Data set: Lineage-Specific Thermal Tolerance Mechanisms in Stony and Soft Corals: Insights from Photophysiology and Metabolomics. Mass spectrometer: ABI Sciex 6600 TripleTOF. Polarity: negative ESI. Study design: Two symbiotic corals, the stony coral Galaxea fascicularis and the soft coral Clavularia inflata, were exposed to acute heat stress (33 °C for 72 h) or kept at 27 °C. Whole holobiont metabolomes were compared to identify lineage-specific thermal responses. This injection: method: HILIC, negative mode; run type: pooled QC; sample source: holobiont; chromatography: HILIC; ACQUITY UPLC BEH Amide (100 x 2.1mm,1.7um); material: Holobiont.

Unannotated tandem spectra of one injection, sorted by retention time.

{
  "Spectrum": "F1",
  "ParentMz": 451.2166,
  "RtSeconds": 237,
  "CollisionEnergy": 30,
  "msms": [[59.0153,5],[106.9803,4],[164.0741,16],[221.0966,18],[274.9269,21],[377.2031,16],[391.1837,74],[407.1771,100],[407.1997,33],[407.2191,25],[421.2060,76],[451.2197,35]]
}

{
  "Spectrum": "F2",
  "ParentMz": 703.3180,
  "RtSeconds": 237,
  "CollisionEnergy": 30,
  "msms": [[89.0242,9],[305.1768,27],[323.1002,22],[415.1564,100],[578.3703,37],[685.7648,24]]
}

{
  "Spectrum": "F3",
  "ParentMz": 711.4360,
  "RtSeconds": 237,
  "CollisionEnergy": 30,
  "msms": [[711.4392,100]]
}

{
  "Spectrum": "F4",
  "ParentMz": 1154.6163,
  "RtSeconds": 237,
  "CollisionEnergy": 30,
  "msms": [[1154.5585,22],[1154.6169,100],[1154.6780,11]]
}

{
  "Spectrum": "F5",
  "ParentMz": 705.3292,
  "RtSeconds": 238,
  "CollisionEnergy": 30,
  "msms": [[151.0181,5],[289.1770,7],[307.1898,70],[395.8732,8],[397.1327,25],[415.1397,100],[646.3461,4],[705.3397,14]]
}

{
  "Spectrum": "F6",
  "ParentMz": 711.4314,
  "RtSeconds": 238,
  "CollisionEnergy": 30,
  "msms": [[427.2666,1],[709.1830,2],[711.4394,100]]
}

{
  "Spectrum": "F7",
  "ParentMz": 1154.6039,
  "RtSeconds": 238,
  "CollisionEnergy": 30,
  "msms": [[711.4513,14],[1154.5886,100]]
}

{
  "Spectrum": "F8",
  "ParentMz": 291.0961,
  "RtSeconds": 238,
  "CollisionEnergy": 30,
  "msms": [[59.0156,28],[61.9910,4],[82.0307,7],[109.0384,23],[119.0506,7],[127.0502,42],[132.9831,15],[141.0624,12],[156.9854,21],[174.9922,19],[198.9541,22],[212.9372,100],[228.9731,18],[230.9547,67],[246.8835,8],[248.9628,16],[254.9445,29],[254.9553,19],[254.9628,4],[272.9591,58]]
}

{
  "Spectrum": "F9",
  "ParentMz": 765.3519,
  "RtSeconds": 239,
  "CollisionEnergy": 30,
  "msms": [[307.1929,100],[397.1305,23],[415.1450,82],[705.2682,6],[705.3171,20],[705.3392,66]]
}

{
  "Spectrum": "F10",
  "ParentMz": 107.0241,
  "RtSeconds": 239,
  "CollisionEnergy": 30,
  "msms": [[44.9986,100]]
}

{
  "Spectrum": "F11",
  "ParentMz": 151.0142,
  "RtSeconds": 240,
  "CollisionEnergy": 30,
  "msms": [[50.0049,9],[52.0202,85],[59.0134,100]]
}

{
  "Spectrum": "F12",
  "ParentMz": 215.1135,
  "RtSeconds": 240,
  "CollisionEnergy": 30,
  "msms": [[41.9993,100],[112.0918,19]]
}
